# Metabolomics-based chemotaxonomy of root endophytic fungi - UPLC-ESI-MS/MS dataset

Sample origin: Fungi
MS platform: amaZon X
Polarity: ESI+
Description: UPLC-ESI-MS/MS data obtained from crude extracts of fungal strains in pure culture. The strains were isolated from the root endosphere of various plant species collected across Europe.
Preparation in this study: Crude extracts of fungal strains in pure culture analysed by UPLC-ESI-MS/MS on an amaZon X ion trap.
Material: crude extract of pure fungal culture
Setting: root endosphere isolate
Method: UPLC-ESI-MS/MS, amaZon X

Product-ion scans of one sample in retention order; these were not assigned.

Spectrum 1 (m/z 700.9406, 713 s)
m/e | 282.307 | 646.625 | 654.368 | 655.385 | 664.631 | 665.576 | 682.612 | 683.536 | 684.583
height | 3 | 5 | 12 | 4 | 17 | 6 | 100 | 48 | 8

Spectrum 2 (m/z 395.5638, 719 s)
m/e | 251.190 | 269.192 | 271.229 | 293.179 | 307.208 | 311.222 | 312.255 | 325.211 | 377.283 | 378.295
height | 25 | 35 | 12 | 28 | 16 | 100 | 18 | 15 | 96 | 27

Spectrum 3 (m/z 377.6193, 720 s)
m/e | 157.088 | 159.130 | 160.134 | 171.090 | 183.130 | 185.139 | 197.134 | 251.149 | 253.181 | 293.216
height | 51 | 100 | 14 | 79 | 13 | 16 | 37 | 24 | 47 | 42

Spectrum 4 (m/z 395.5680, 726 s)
m/e | 251.191 | 269.173 | 293.174 | 307.195 | 311.191 | 325.216 | 337.265 | 366.286 | 377.289 | 378.294
height | 21 | 33 | 20 | 21 | 98 | 16 | 13 | 12 | 100 | 18

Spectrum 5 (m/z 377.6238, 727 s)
m/e | 157.148 | 158.098 | 159.115 | 171.098 | 197.129 | 251.178 | 253.171 | 346.315 | 358.188 | 359.270
height | 72 | 21 | 94 | 100 | 37 | 30 | 35 | 47 | 24 | 34

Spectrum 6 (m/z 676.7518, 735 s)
m/e | 336.128 | 337.161 | 350.137 | 463.272 | 549.201 | 563.238 | 564.288 | 657.249 | 658.328 | 660.256
height | 54 | 16 | 22 | 21 | 23 | 100 | 27 | 15 | 18 | 19

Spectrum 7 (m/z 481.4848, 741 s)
m/e | 283.131 | 310.086 | 355.188 | 356.186 | 407.151 | 409.090 | 421.235 | 462.132 | 463.205 | 465.263
height | 7 | 8 | 100 | 23 | 11 | 12 | 7 | 5 | 7 | 13

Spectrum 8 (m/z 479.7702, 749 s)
m/e | 303.044 | 318.060 | 433.277 | 434.217 | 435.218 | 443.199 | 444.208 | 461.255 | 462.220 | 463.184
height | 7 | 8 | 27 | 7 | 7 | 38 | 16 | 100 | 31 | 6

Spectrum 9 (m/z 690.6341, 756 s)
m/e | 336.164 | 350.182 | 351.147 | 354.176 | 463.225 | 477.247 | 563.271 | 564.251 | 577.250 | 578.256
height | 34 | 54 | 17 | 7 | 21 | 10 | 100 | 30 | 52 | 25

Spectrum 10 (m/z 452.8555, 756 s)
m/e | 172.216 | 184.212 | 312.360 | 313.354
height | 6 | 7 | 100 | 22

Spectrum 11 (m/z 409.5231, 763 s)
m/e | 223.126 | 265.181 | 267.122 | 283.167 | 284.138 | 285.170 | 307.170 | 365.242 | 391.264 | 392.264
height | 29 | 24 | 59 | 33 | 97 | 86 | 32 | 34 | 100 | 28

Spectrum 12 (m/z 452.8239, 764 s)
m/e | 172.164 | 184.227 | 310.313 | 312.378 | 313.388 | 407.329 | 435.058 | 435.354
height | 7 | 9 | 14 | 100 | 25 | 5 | 4 | 5

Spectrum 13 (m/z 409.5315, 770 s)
m/e | 221.212 | 249.161 | 250.116 | 267.133 | 268.152 | 283.188 | 284.145 | 285.137 | 365.228 | 391.257
height | 19 | 19 | 20 | 50 | 20 | 26 | 83 | 47 | 28 | 100

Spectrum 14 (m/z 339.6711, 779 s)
m/e | 121.037 | 137.056 | 181.144 | 202.959 | 237.252 | 269.085 | 283.245 | 303.246 | 321.279 | 322.281
height | 15 | 15 | 18 | 18 | 15 | 20 | 12 | 19 | 100 | 23

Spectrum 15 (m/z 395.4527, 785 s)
m/e | 255.134 | 269.125 | 271.166 | 273.137 | 311.156 | 325.163 | 354.097 | 372.383 | 373.744 | 377.283
height | 42 | 50 | 81 | 33 | 82 | 35 | 64 | 38 | 30 | 100

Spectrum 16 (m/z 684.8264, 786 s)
m/e | 282.220 | 640.303 | 648.567 | 649.500 | 666.612 | 667.576 | 668.306 | 668.577
height | 6 | 6 | 10 | 4 | 100 | 49 | 3 | 9

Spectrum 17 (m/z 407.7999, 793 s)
m/e | 225.096 | 239.185 | 241.078 | 281.197 | 283.172 | 351.283 | 363.305 | 365.223 | 389.208 | 391.289
height | 41 | 36 | 50 | 43 | 100 | 46 | 58 | 39 | 65 | 72

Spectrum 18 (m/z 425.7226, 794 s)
m/e | 255.158 | 283.160 | 285.140 | 379.250 | 380.282 | 381.271 | 406.246 | 407.237 | 408.298 | 409.272
height | 32 | 73 | 22 | 31 | 15 | 35 | 39 | 100 | 34 | 62

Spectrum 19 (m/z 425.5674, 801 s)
m/e | 283.152 | 301.120 | 379.286 | 380.276 | 389.253 | 397.253 | 406.187 | 407.252 | 408.324 | 409.250
height | 19 | 19 | 30 | 14 | 14 | 18 | 23 | 100 | 68 | 35

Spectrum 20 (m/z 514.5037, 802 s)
m/e | 240.271 | 333.084 | 411.376 | 422.489 | 423.492 | 467.906 | 477.290 | 492.704 | 495.098 | 497.146
height | 36 | 3 | 5 | 100 | 29 | 5 | 4 | 4 | 4 | 5

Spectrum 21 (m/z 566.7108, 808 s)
m/e | 341.296 | 342.272 | 386.284 | 387.235 | 387.730 | 388.180 | 388.696 | 389.157 | 415.217 | 507.194
height | 78 | 13 | 8 | 100 | 54 | 59 | 23 | 7 | 8 | 8

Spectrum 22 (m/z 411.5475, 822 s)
m/e | 231.135 | 269.168 | 271.166 | 285.151 | 286.147 | 287.197 | 288.178 | 341.211 | 353.231 | 393.264
height | 23 | 44 | 21 | 100 | 22 | 92 | 25 | 38 | 27 | 64

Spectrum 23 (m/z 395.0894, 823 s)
m/e | 251.174 | 268.154 | 269.183 | 271.159 | 293.190 | 307.228 | 311.188 | 312.236 | 377.283 | 378.294
height | 25 | 35 | 55 | 17 | 40 | 21 | 100 | 18 | 91 | 25

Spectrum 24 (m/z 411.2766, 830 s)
m/e | 189.077 | 267.148 | 283.181 | 284.152 | 285.154 | 286.166 | 287.191 | 339.175 | 391.296 | 393.273
height | 14 | 11 | 25 | 10 | 100 | 24 | 15 | 28 | 30 | 11

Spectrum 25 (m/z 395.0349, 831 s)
m/e | 173.098 | 251.170 | 267.150 | 269.167 | 293.174 | 307.204 | 311.193 | 323.163 | 375.280 | 377.300
height | 19 | 38 | 17 | 46 | 29 | 19 | 100 | 18 | 28 | 86

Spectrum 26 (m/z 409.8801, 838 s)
m/e | 269.154 | 283.177 | 284.256 | 285.136 | 287.178 | 339.175 | 363.203 | 391.252 | 392.283 | 393.265
height | 43 | 54 | 29 | 100 | 37 | 36 | 45 | 80 | 42 | 35

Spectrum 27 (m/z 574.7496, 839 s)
m/e | 259.233 | 276.296 | 280.293 | 376.295 | 394.359 | 538.500 | 539.483 | 556.468 | 557.488 | 558.429
height | 12 | 16 | 24 | 7 | 12 | 60 | 27 | 100 | 47 | 8

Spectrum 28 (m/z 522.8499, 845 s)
m/e | 270.317 | 271.336 | 296.343 | 298.332 | 299.371 | 300.336
height | 87 | 17 | 6 | 100 | 18 | 3

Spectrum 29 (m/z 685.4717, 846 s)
m/e | 613.372 | 640.299 | 641.303 | 648.475 | 651.387 | 666.657 | 667.599 | 668.377 | 669.348 | 683.355
height | 28 | 95 | 52 | 19 | 28 | 100 | 65 | 28 | 19 | 66

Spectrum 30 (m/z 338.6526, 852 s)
m/e | 135.151 | 149.168 | 163.201 | 177.190 | 191.169 | 240.201 | 303.268 | 304.330 | 321.277 | 322.254
height | 18 | 15 | 12 | 8 | 8 | 7 | 100 | 24 | 90 | 18

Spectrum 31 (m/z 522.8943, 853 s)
m/e | 255.149 | 271.297 | 283.093 | 298.335 | 299.326 | 435.302 | 464.379 | 475.311 | 477.204 | 506.427
height | 12 | 19 | 7 | 100 | 22 | 5 | 5 | 9 | 7 | 5

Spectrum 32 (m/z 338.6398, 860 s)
m/e | 121.156 | 135.036 | 149.118 | 161.131 | 240.123 | 254.214 | 303.289 | 304.298 | 321.248 | 322.223
height | 8 | 11 | 11 | 7 | 7 | 7 | 91 | 9 | 100 | 13

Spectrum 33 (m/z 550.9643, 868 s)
m/e | 296.235 | 297.138 | 298.334 | 299.366 | 491.244 | 531.423
height | 8 | 3 | 100 | 17 | 6 | 4

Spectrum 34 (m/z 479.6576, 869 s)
m/e | 197.108 | 198.105 | 222.128 | 239.070 | 417.269 | 435.206 | 437.197 | 457.321 | 461.306 | 462.275
height | 100 | 9 | 7 | 17 | 7 | 6 | 11 | 11 | 18 | 12

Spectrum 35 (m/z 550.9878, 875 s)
m/e | 171.134 | 296.282 | 298.348 | 299.368 | 491.341 | 504.268 | 505.208 | 531.411 | 534.318 | 535.344
height | 17 | 5 | 97 | 20 | 8 | 5 | 12 | 4 | 7 | 100

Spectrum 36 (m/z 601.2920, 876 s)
m/e | 282.244 | 415.221 | 419.204 | 463.320 | 475.236 | 564.518 | 582.490 | 583.514 | 584.445 | 599.388
height | 5 | 8 | 5 | 6 | 5 | 10 | 100 | 39 | 11 | 5

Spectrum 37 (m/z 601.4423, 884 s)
m/e | 415.199 | 483.315 | 555.311 | 557.306 | 581.773 | 582.478 | 583.403 | 583.664 | 584.545 | 599.397
height | 54 | 10 | 11 | 18 | 8 | 100 | 39 | 9 | 21 | 11

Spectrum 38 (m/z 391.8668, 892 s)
m/e | 149.042 | 161.141 | 173.091 | 237.112 | 265.135 | 266.144 | 267.160 | 268.140 | 279.099 | 307.216
height | 7 | 6 | 32 | 11 | 100 | 66 | 42 | 16 | 8 | 17

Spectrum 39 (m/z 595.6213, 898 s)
m/e | 255.134 | 271.145 | 313.159 | 314.182
height | 24 | 17 | 100 | 17

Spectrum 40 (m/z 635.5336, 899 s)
m/e | 243.070 | 283.234 | 578.381 | 579.232 | 589.309 | 617.325 | 618.280 | 620.359 | 621.325 | 633.403
height | 48 | 36 | 76 | 90 | 44 | 100 | 45 | 78 | 52 | 91

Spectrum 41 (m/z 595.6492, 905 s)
m/e | 255.175 | 256.124 | 271.126 | 272.082 | 313.179 | 314.163 | 579.322
height | 29 | 4 | 15 | 3 | 100 | 17 | 3

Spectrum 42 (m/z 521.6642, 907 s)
m/e | 239.099 | 270.307 | 298.356 | 461.367 | 462.352 | 463.312 | 475.376 | 477.182 | 502.356 | 512.270
height | 39 | 12 | 14 | 100 | 22 | 8 | 7 | 7 | 8 | 7

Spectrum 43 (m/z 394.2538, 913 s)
m/e | 134.135 | 173.061 | 199.151 | 211.152 | 251.188 | 267.180 | 268.157 | 269.171 | 323.206 | 335.222
height | 24 | 7 | 9 | 10 | 8 | 22 | 100 | 36 | 14 | 11

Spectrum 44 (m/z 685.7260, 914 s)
m/e | 429.981 | 513.339 | 515.259 | 640.298 | 641.245 | 668.354 | 670.491 | 680.463 | 681.330 | 683.266
height | 15 | 16 | 45 | 100 | 53 | 41 | 22 | 15 | 21 | 79

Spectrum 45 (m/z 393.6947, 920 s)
m/e | 199.101 | 211.112 | 251.164 | 267.192 | 268.164 | 269.182 | 270.129 | 283.194 | 309.227 | 335.231
height | 8 | 6 | 7 | 17 | 100 | 33 | 8 | 5 | 6 | 17

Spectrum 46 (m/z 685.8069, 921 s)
m/e | 303.148 | 330.397 | 376.116 | 445.178 | 447.117 | 544.241 | 640.178 | 640.318 | 669.257 | 681.241
height | 37 | 35 | 23 | 25 | 27 | 38 | 100 | 25 | 31 | 26

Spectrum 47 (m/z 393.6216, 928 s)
m/e | 199.106 | 211.133 | 251.124 | 267.186 | 268.153 | 269.128 | 270.156 | 283.222 | 335.270 | 375.316
height | 8 | 9 | 9 | 20 | 100 | 40 | 6 | 7 | 12 | 7

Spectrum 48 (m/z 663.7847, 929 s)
m/e | 495.208 | 496.226 | 551.255 | 552.260 | 553.267 | 607.308 | 608.298 | 609.220 | 662.235
height | 12 | 4 | 55 | 25 | 4 | 100 | 31 | 6 | 12

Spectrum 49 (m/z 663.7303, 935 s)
m/e | 336.178 | 495.217 | 496.233 | 549.298 | 550.254 | 551.270 | 552.241 | 607.319 | 608.291 | 661.387
height | 5 | 13 | 6 | 16 | 6 | 55 | 18 | 100 | 32 | 6

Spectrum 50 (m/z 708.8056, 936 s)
m/e | 607.307 | 608.331 | 663.405 | 664.347 | 665.259
height | 24 | 8 | 100 | 47 | 3

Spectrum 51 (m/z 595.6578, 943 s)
m/e | 367.247 | 392.111 | 481.350 | 527.068 | 535.561 | 552.271 | 576.409 | 577.246 | 577.545 | 578.243
height | 34 | 35 | 26 | 16 | 17 | 16 | 100 | 52 | 22 | 16

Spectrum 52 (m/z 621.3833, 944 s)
m/e | 367.250 | 482.334 | 491.309 | 575.262 | 577.286 | 578.325 | 601.504 | 602.469 | 603.244 | 619.378
height | 8 | 4 | 5 | 7 | 5 | 6 | 6 | 5 | 14 | 100

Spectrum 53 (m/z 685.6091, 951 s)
m/e | 196.068 | 387.139 | 543.258 | 617.507 | 627.270 | 640.303 | 641.234 | 668.341 | 669.275 | 683.374
height | 8 | 7 | 6 | 10 | 8 | 100 | 40 | 28 | 6 | 40

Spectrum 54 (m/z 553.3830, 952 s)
m/e | 273.099 | 313.132 | 314.077 | 327.187 | 461.281 | 509.339 | 519.354 | 537.255 | 551.548 | 551.790
height | 9 | 100 | 16 | 15 | 9 | 7 | 72 | 9 | 30 | 9

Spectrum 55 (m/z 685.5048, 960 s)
m/e | 196.102 | 321.159 | 617.566 | 637.315 | 640.291 | 641.269 | 668.284 | 669.322 | 683.312 | 683.500
height | 6 | 6 | 10 | 5 | 100 | 47 | 19 | 12 | 36 | 7

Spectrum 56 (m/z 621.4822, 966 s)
m/e | 326.147 | 367.212 | 368.261 | 395.324 | 578.978 | 601.401 | 603.165 | 604.139 | 619.428 | 621.484
height | 3 | 10 | 4 | 6 | 4 | 4 | 5 | 3 | 20 | 100

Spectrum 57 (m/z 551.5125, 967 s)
m/e | 295.188 | 298.334 | 313.185 | 323.350 | 465.224 | 493.460 | 509.360 | 510.116 | 532.505 | 549.519
height | 23 | 100 | 29 | 56 | 21 | 18 | 20 | 23 | 24 | 70

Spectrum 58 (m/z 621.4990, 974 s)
m/e | 335.212 | 341.403 | 367.286 | 575.228 | 602.478 | 603.291 | 604.366 | 619.385
height | 4 | 4 | 5 | 3 | 4 | 12 | 5 | 100

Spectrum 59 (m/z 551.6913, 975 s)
m/e | 292.337 | 295.102 | 298.328 | 299.364 | 425.173 | 465.191 | 507.291 | 509.311 | 534.287 | 549.454
height | 14 | 14 | 100 | 47 | 22 | 32 | 26 | 21 | 19 | 38

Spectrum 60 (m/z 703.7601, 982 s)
m/e | 263.075 | 285.085 | 419.174 | 420.134 | 569.314 | 570.291 | 577.185 | 685.372 | 701.335 | 702.057
height | 21 | 7 | 77 | 20 | 100 | 40 | 8 | 6 | 6 | 10

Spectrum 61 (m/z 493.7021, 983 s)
m/e | 269.090 | 270.172 | 326.657 | 381.223 | 382.185 | 439.100 | 447.385 | 450.388 | 463.744 | 475.157
height | 8 | 9 | 6 | 100 | 22 | 11 | 11 | 6 | 6 | 5

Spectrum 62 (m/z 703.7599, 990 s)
m/e | 350.119 | 419.126 | 420.137 | 503.224 | 569.333 | 570.224 | 577.247 | 578.215 | 701.397 | 701.995
height | 39 | 52 | 28 | 41 | 100 | 39 | 39 | 31 | 48 | 21

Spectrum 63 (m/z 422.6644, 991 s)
m/e | 134.133 | 148.145 | 296.218 | 322.236 | 336.241 | 337.229 | 338.221 | 350.232 | 351.293 | 377.302
height | 32 | 14 | 11 | 8 | 100 | 36 | 7 | 10 | 9 | 5

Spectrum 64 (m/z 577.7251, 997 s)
m/e | 451.230 | 480.397 | 484.241 | 533.211 | 555.336 | 558.479 | 559.185 | 559.995 | 560.319 | 575.310
height | 30 | 36 | 33 | 61 | 30 | 79 | 100 | 51 | 37 | 39

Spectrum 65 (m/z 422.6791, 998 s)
m/e | 134.088 | 148.096 | 195.133 | 296.183 | 322.295 | 336.264 | 337.247 | 338.247 | 350.295 | 351.272
height | 17 | 14 | 7 | 5 | 9 | 100 | 34 | 6 | 11 | 10

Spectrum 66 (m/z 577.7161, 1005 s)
m/e | 297.128 | 323.331 | 405.089 | 447.243 | 531.160 | 535.404 | 558.526 | 559.295 | 560.296 | 575.363
height | 30 | 9 | 11 | 11 | 12 | 12 | 15 | 45 | 10 | 100

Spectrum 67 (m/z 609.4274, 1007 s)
m/e | 227.156 | 228.204 | 284.911 | 355.014 | 356.061 | 411.273 | 604.494 | 605.330 | 606.346 | 607.445
height | 17 | 13 | 10 | 66 | 18 | 32 | 11 | 71 | 14 | 100

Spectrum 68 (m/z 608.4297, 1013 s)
m/e | 199.084 | 227.166 | 284.959 | 354.992 | 467.421 | 468.356 | 547.341 | 551.242 | 606.272 | 606.503
height | 16 | 15 | 20 | 84 | 100 | 57 | 34 | 23 | 15 | 37

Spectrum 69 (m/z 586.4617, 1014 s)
m/e | 329.192 | 335.157 | 371.183 | 474.308 | 475.265 | 476.287 | 530.292 | 531.292 | 532.278 | 569.219
height | 8 | 3 | 5 | 41 | 22 | 3 | 100 | 43 | 7 | 3

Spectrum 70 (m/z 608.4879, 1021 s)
m/e | 268.910 | 355.004 | 371.334 | 467.300 | 468.103 | 468.371 | 549.438 | 589.431 | 590.369 | 591.426
height | 14 | 100 | 8 | 57 | 9 | 14 | 8 | 9 | 13 | 11

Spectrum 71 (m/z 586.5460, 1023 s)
m/e | 371.168 | 393.169 | 474.162 | 474.371 | 475.349 | 530.268 | 530.416 | 531.356 | 568.338 | 569.425
height | 38 | 16 | 32 | 34 | 30 | 100 | 25 | 46 | 31 | 21

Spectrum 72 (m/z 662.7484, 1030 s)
m/e | 336.111 | 337.149 | 354.174 | 449.220 | 549.245 | 550.226 | 551.255 | 552.263 | 607.275 | 608.293
height | 53 | 14 | 13 | 28 | 100 | 39 | 44 | 16 | 62 | 22

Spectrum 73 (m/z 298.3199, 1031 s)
m/e | 182.084 | 198.116 | 200.928 | 241.085 | 255.251 | 256.951 | 268.334 | 270.211 | 279.261 | 279.972
height | 13 | 22 | 16 | 24 | 45 | 21 | 13 | 14 | 19 | 100

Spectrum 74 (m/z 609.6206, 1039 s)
m/e | 185.066 | 269.052 | 311.029 | 355.004 | 356.050 | 367.346 | 547.708 | 553.371 | 605.363 | 607.427
height | 9 | 11 | 9 | 100 | 30 | 20 | 10 | 8 | 27 | 56

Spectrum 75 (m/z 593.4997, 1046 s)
m/e | 331.185 | 367.215 | 509.215 | 522.402 | 524.671 | 546.059 | 546.578 | 573.386 | 575.379 | 576.202
height | 37 | 58 | 43 | 36 | 100 | 34 | 34 | 43 | 63 | 34

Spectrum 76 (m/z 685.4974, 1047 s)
m/e | 355.041 | 356.052 | 358.945 | 429.011 | 429.988 | 430.970 | 640.257 | 641.286 | 668.300 | 683.365
height | 19 | 9 | 7 | 100 | 49 | 23 | 22 | 8 | 5 | 10

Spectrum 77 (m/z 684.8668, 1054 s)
m/e | 268.981 | 324.953 | 355.071 | 356.018 | 357.050 | 393.314 | 429.001 | 430.015 | 430.988 | 640.266
height | 6 | 5 | 23 | 6 | 5 | 6 | 100 | 29 | 19 | 15

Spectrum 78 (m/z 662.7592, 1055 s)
m/e | 336.196 | 354.188 | 449.241 | 495.219 | 549.256 | 550.210 | 551.271 | 552.230 | 607.303 | 608.270
height | 38 | 11 | 25 | 11 | 100 | 28 | 64 | 26 | 98 | 30

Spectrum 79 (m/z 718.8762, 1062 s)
m/e | 296.311 | 366.392 | 674.600 | 690.604 | 691.613 | 700.607 | 701.555 | 702.555
height | 15 | 5 | 7 | 8 | 6 | 100 | 56 | 5

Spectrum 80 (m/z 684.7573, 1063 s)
m/e | 355.039 | 356.020 | 429.002 | 430.016 | 431.020 | 640.272 | 641.329 | 666.595 | 667.644 | 668.298
height | 19 | 9 | 100 | 34 | 22 | 17 | 6 | 17 | 11 | 7

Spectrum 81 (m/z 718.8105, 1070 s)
m/e | 296.322 | 674.529 | 690.569 | 691.570 | 700.593 | 701.571 | 702.538
height | 22 | 6 | 7 | 5 | 100 | 56 | 5

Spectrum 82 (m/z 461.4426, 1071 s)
m/e | 138.022 | 153.079 | 177.104 | 181.074 | 182.041 | 191.064 | 415.084 | 429.363 | 430.274 | 445.316
height | 5 | 23 | 9 | 100 | 13 | 9 | 7 | 38 | 9 | 5

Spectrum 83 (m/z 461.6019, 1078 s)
m/e | 151.025 | 153.116 | 177.051 | 181.061 | 181.958 | 182.134 | 191.033 | 429.436 | 430.359 | 445.408
height | 17 | 21 | 8 | 100 | 10 | 7 | 7 | 41 | 9 | 8

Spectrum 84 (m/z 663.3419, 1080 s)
m/e | 336.128 | 449.286 | 450.210 | 495.203 | 549.228 | 550.245 | 551.272 | 552.248 | 607.297 | 608.255
height | 20 | 7 | 7 | 14 | 19 | 14 | 61 | 18 | 100 | 39

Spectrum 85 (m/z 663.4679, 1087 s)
m/e | 336.174 | 495.188 | 543.298 | 549.214 | 550.251 | 551.289 | 552.231 | 607.316 | 608.289 | 647.377
height | 14 | 11 | 5 | 22 | 11 | 50 | 22 | 100 | 24 | 13

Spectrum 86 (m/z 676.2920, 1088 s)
m/e | 218.142 | 336.119 | 337.126 | 350.137 | 463.229 | 549.199 | 563.236 | 564.264 | 565.138 | 628.367
height | 24 | 70 | 26 | 19 | 21 | 58 | 100 | 24 | 20 | 23

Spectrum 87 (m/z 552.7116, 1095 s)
m/e | 361.889 | 362.866 | 455.236 | 471.677 | 472.658 | 491.061 | 491.769 | 492.129 | 523.131 | 523.670
height | 100 | 14 | 10 | 14 | 12 | 11 | 14 | 11 | 14 | 16

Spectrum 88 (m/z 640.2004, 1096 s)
m/e | 196.112 | 214.187 | 527.312 | 542.594 | 579.584 | 592.628 | 598.768 | 619.102 | 620.545 | 622.582
height | 100 | 68 | 30 | 34 | 21 | 20 | 21 | 20 | 29 | 25

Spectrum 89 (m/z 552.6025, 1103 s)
m/e | 359.871 | 361.856 | 362.866 | 472.749 | 490.905 | 491.461 | 492.154 | 523.113 | 523.408 | 523.930
height | 17 | 100 | 15 | 10 | 12 | 15 | 10 | 11 | 16 | 13

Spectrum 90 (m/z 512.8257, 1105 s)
m/e | 486.751 | 491.544 | 491.980 | 492.657 | 494.742 | 495.135 | 496.418 | 502.678 | 503.891 | 504.410
height | 52 | 94 | 71 | 67 | 60 | 100 | 47 | 43 | 58 | 55

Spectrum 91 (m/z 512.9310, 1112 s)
m/e | 473.994 | 484.674 | 485.819 | 486.797 | 491.517 | 492.508 | 493.381 | 494.045 | 494.651 | 504.496
height | 59 | 54 | 97 | 100 | 62 | 74 | 61 | 55 | 65 | 55

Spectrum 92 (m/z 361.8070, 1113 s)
m/e | 171.991 | 198.045 | 200.048 | 261.922 | 289.862 | 317.827 | 335.834 | 338.667 | 343.943 | 345.845
height | 17 | 16 | 75 | 38 | 100 | 24 | 16 | 19 | 18 | 16

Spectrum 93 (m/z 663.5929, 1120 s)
m/e | 495.273 | 549.186 | 550.228 | 551.285 | 551.436 | 552.237 | 607.294 | 608.294 | 647.309 | 648.323
height | 13 | 9 | 7 | 56 | 7 | 24 | 100 | 31 | 26 | 7

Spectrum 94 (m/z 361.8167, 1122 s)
m/e | 171.990 | 199.974 | 255.085 | 261.978 | 287.016 | 288.099 | 289.848 | 317.895 | 339.022 | 343.342
height | 25 | 42 | 21 | 100 | 17 | 21 | 71 | 24 | 30 | 19

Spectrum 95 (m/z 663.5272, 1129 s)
m/e | 495.210 | 549.199 | 550.211 | 551.285 | 552.289 | 553.301 | 607.290 | 608.251 | 647.369 | 648.460
height | 13 | 13 | 5 | 59 | 32 | 4 | 100 | 44 | 18 | 14

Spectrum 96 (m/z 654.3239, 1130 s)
m/e | 196.156 | 210.061 | 214.118 | 527.111 | 552.712 | 553.691 | 554.527 | 584.741 | 589.889 | 615.748
height | 21 | 26 | 19 | 21 | 61 | 100 | 14 | 11 | 13 | 13

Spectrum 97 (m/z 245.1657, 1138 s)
m/e | 150.055 | 171.053 | 172.987 | 185.207 | 204.147 | 205.102 | 209.117 | 217.124 | 222.118 | 228.940
height | 18 | 17 | 100 | 24 | 33 | 23 | 20 | 46 | 34 | 60

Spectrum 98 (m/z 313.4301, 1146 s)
m/e | 117.101 | 123.990 | 135.093 | 151.075 | 187.178 | 261.805 | 268.303 | 269.231 | 283.710 | 294.272
height | 49 | 68 | 59 | 51 | 100 | 75 | 60 | 77 | 52 | 70

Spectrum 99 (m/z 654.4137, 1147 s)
m/e | 186.147 | 196.117 | 210.074 | 211.053 | 214.130 | 414.178 | 541.378 | 568.428 | 594.109 | 600.398
height | 26 | 82 | 100 | 40 | 31 | 26 | 37 | 28 | 35 | 35

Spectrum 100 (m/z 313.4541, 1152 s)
m/e | 109.066 | 125.108 | 137.141 | 231.897 | 239.147 | 271.108 | 277.180 | 285.959 | 291.085 | 296.178
height | 54 | 53 | 64 | 91 | 56 | 30 | 100 | 40 | 34 | 79

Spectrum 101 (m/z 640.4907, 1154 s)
m/e | 196.085 | 214.140 | 228.160 | 427.188 | 445.326 | 490.272 | 492.090 | 527.339 | 528.277 | 594.834
height | 100 | 15 | 18 | 16 | 24 | 8 | 9 | 10 | 9 | 10

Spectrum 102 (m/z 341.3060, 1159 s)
m/e | 123.113 | 137.162 | 163.052 | 253.834 | 255.054 | 267.073 | 285.153 | 286.276 | 313.803 | 325.158
height | 79 | 49 | 29 | 24 | 100 | 25 | 31 | 26 | 32 | 67

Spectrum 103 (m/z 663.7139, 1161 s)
m/e | 473.741 | 495.193 | 496.158 | 523.268 | 551.245 | 552.266 | 553.186 | 607.263 | 608.284 | 609.377
height | 5 | 14 | 6 | 6 | 52 | 16 | 5 | 100 | 60 | 9

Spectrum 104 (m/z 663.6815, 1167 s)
m/e | 495.186 | 496.191 | 551.270 | 552.243 | 553.208 | 606.934 | 607.291 | 608.204 | 608.400 | 609.220
height | 10 | 5 | 59 | 27 | 7 | 4 | 100 | 35 | 9 | 9

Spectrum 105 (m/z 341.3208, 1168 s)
m/e | 123.078 | 165.115 | 173.084 | 241.153 | 266.210 | 272.115 | 285.336 | 307.116 | 323.336 | 325.209
height | 81 | 39 | 37 | 66 | 100 | 47 | 74 | 90 | 95 | 95
